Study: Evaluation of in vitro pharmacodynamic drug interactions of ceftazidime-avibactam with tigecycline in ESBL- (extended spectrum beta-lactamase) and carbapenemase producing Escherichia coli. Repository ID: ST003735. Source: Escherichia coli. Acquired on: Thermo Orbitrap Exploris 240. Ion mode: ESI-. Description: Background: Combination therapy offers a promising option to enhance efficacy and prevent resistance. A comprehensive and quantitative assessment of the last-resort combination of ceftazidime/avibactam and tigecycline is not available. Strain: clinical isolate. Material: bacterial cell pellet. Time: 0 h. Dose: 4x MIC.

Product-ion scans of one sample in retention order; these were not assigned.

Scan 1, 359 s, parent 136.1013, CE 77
78.7713; 19 | 127.8156; 17 | 136.1010; 100

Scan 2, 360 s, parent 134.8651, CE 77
48.3479; 3 | 52.3805; 2 | 53.2169; 2 | 53.6224; 2 | 54.7825; 3 | 57.4438; 2 | 65.5882; 2 | 70.7850; 3 | 108.2364; 2 | 134.8656; 100

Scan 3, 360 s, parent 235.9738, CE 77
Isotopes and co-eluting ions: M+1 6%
59.0139; 100 | 62.9651; 7 | 192.1157; 12

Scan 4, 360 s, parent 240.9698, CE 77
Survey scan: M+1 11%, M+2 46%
55.3712; 9 | 56.3752; 9 | 57.2316; 9 | 59.0138; 100 | 98.1705; 9 | 100.3848; 10 | 119.3587; 9 | 163.2941; 10 | 191.8577; 9

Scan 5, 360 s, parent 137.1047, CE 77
46.0016; 1 | 93.0461; 1 | 137.1048; 100

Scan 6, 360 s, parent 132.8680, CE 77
43.0190; 3 | 57.0346; 4 | 71.0139; 6 | 89.0244; 5 | 132.8680; 100

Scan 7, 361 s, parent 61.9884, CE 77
45.9935; 8 | 61.9885; 100

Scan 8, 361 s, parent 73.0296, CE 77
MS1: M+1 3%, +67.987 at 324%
60.2979; 4 | 73.0296; 100

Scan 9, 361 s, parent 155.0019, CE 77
47.9823; 87 | 108.1772; 100 | 134.6925; 94 | 150.3344; 100

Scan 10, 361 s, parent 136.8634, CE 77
43.9903; 6 | 75.9475; 5 | 82.0699; 6 | 93.0347; 8 | 93.0459; 8 | 94.9240; 6 | 136.8629; 100

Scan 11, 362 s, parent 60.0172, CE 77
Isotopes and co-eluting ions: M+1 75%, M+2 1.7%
60.0173; 100

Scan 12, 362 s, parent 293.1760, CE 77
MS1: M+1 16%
70.9384; 4 | 71.0142; 6 | 192.1160; 11 | 193.1603; 9 | 206.2537; 3 | 220.1469; 62 | 221.1548; 100 | 236.1055; 63

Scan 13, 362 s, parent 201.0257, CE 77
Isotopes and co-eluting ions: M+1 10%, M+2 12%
59.0139; 100 | 157.0360; 9 | 201.0257; 9

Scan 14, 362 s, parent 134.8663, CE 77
53.6725; 2 | 104.8138; 2 | 134.8656; 100

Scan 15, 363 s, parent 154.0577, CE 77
47.9995; 100 | 154.0575; 4

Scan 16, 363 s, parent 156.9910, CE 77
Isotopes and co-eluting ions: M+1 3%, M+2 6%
40.3810; 4 | 59.0139; 100 | 106.7599; 5 | 115.1015; 4

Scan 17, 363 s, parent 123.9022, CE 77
43.2421; 9 | 53.4208; 7 | 59.5340; 7 | 65.0373; 8 | 84.4944; 7 | 123.9023; 100

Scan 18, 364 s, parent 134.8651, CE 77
42.5558; 2 | 51.6679; 2 | 58.0990; 2 | 83.7084; 2 | 86.0186; 2 | 134.8657; 100

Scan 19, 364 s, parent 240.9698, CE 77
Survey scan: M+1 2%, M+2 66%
59.0140; 100 | 95.6190; 8 | 142.5499; 9 | 211.5186; 9 | 238.7970; 8

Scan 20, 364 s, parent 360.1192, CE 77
52.1224; 82 | 69.5147; 83 | 87.0952; 87 | 133.0783; 100 | 241.4280; 89

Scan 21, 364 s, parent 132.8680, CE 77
43.0189; 2 | 57.0347; 10 | 71.0140; 5 | 89.0248; 4 | 132.8681; 100

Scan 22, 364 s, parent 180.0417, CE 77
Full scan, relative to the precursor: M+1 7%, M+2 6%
41.9986; 100 | 74.2852; 80 | 112.4873; 65 | 160.4367; 70

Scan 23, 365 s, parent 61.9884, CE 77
45.9935; 7 | 61.9885; 100

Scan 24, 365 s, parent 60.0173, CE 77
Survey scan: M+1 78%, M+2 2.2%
60.0173; 100

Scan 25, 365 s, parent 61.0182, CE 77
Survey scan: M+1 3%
61.0182; 100

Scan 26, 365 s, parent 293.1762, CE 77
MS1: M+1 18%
71.0145; 5 | 192.1163; 8 | 193.1604; 4 | 220.1472; 57 | 221.1549; 100 | 236.1056; 62 | 286.0333; 4

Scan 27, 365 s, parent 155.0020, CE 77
48.9987; 100 | 126.1812; 100

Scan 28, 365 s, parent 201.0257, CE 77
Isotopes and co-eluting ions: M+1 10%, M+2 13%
59.0139; 100 | 157.0358; 5 | 201.0256; 8

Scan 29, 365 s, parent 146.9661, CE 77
45.9936; 4 | 61.9885; 100 | 71.0504; 4

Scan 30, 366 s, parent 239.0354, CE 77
53.8523; 7 | 58.1176; 7 | 61.9885; 100 | 66.6094; 6

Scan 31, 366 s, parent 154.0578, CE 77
47.9995; 100 | 154.0579; 5

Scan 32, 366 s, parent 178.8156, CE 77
48.8807; 5 | 50.8594; 7 | 51.2685; 6 | 52.5208; 5 | 52.7197; 5 | 78.9191; 14 | 80.9171; 26 | 178.8155; 100

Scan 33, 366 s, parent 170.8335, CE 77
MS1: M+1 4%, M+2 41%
46.2249; 10 | 57.1055; 9 | 73.0808; 8 | 155.3832; 8 | 170.8338; 100

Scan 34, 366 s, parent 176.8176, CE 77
44.9886; 12 | 58.7420; 10 | 72.8249; 11 | 78.9188; 61 | 176.8174; 100

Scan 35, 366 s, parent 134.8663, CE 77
128.5572; 3 | 134.8657; 100

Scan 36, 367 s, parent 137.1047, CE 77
63.9442; 1 | 93.0350; 6 | 131.8304; 1 | 137.1048; 100

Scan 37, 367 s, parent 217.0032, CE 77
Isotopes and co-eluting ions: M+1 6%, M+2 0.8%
59.0139; 100 | 78.9190; 18 | 80.9169; 20 | 174.9927; 31 | 217.0026; 7

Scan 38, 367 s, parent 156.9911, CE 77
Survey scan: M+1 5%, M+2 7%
42.7711; 6 | 59.0139; 100 | 93.9487; 6

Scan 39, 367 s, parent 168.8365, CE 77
40.4797; 8 | 49.6449; 7 | 51.6942; 6 | 54.8683; 8 | 55.4509; 7 | 78.3882; 8 | 93.5906; 7 | 95.5014; 9 | 168.8368; 100

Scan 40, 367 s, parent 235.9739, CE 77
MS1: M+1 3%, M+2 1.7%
58.0078; 7 | 59.0139; 100 | 105.9113; 8 | 154.0574; 22

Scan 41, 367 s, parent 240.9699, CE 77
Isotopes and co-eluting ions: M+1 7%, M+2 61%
59.0139; 100 | 162.8181; 7

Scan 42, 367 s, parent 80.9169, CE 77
49.0941; 3 | 49.8013; 4 | 50.9173; 4 | 80.9170; 100

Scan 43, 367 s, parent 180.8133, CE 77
48.9070; 10 | 78.9188; 7 | 80.9171; 43 | 83.0253; 11 | 180.8133; 100

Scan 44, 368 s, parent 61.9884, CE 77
45.9935; 6 | 61.9885; 100

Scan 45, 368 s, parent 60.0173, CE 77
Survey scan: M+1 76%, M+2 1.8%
59.0140; 1 | 60.0173; 100

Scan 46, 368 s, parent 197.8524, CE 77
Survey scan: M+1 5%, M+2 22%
48.5542; 4 | 54.8277; 4 | 56.3107; 3 | 61.9884; 100 | 70.2653; 4 | 133.7351; 4 | 176.0940; 3 | 191.3194; 4

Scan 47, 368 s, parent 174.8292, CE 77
57.9156; 12 | 174.8288; 100

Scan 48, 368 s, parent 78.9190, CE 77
45.9903; 3 | 52.1121; 3 | 55.0339; 2 | 55.8373; 3 | 65.2219; 3 | 78.9191; 100

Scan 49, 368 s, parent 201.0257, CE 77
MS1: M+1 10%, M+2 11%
59.0139; 100 | 157.0358; 6 | 201.0257; 7

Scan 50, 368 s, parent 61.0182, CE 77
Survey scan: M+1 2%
61.0182; 100

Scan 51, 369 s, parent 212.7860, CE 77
48.5482; 2 | 78.9190; 100 | 157.2740; 2 | 212.7858; 25

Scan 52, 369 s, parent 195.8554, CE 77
45.8444; 3 | 45.9936; 5 | 52.2323; 4 | 61.9885; 100 | 133.4872; 3 | 158.0625; 4

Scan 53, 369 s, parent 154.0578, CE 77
47.9995; 100 | 105.0510; 2 | 154.0579; 6

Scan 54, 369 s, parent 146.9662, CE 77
45.9936; 3 | 61.9885; 100

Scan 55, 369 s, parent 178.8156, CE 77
49.8818; 4 | 51.3678; 4 | 59.2128; 3 | 78.9190; 20 | 80.9168; 27 | 97.4485; 3 | 128.7003; 4 | 130.7672; 4 | 178.8154; 100

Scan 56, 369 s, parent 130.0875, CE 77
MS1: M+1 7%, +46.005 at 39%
45.9457; 5 | 51.3965; 4 | 59.3028; 4 | 130.0876; 100

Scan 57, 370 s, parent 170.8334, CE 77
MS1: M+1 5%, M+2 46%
45.8551; 3 | 72.2218; 2 | 107.5846; 2 | 170.8336; 100

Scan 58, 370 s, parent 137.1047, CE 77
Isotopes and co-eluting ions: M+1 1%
42.0122; 1 | 81.9781; 1 | 93.0347; 1 | 137.1048; 100

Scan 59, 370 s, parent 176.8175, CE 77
50.6166; 7 | 73.8610; 9 | 78.9190; 66 | 95.1471; 9 | 121.0398; 8 | 176.8169; 100

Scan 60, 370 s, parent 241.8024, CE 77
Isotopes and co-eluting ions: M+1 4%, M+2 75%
61.9885; 100 | 78.9191; 4 | 210.9551; 3 | 241.8044; 6
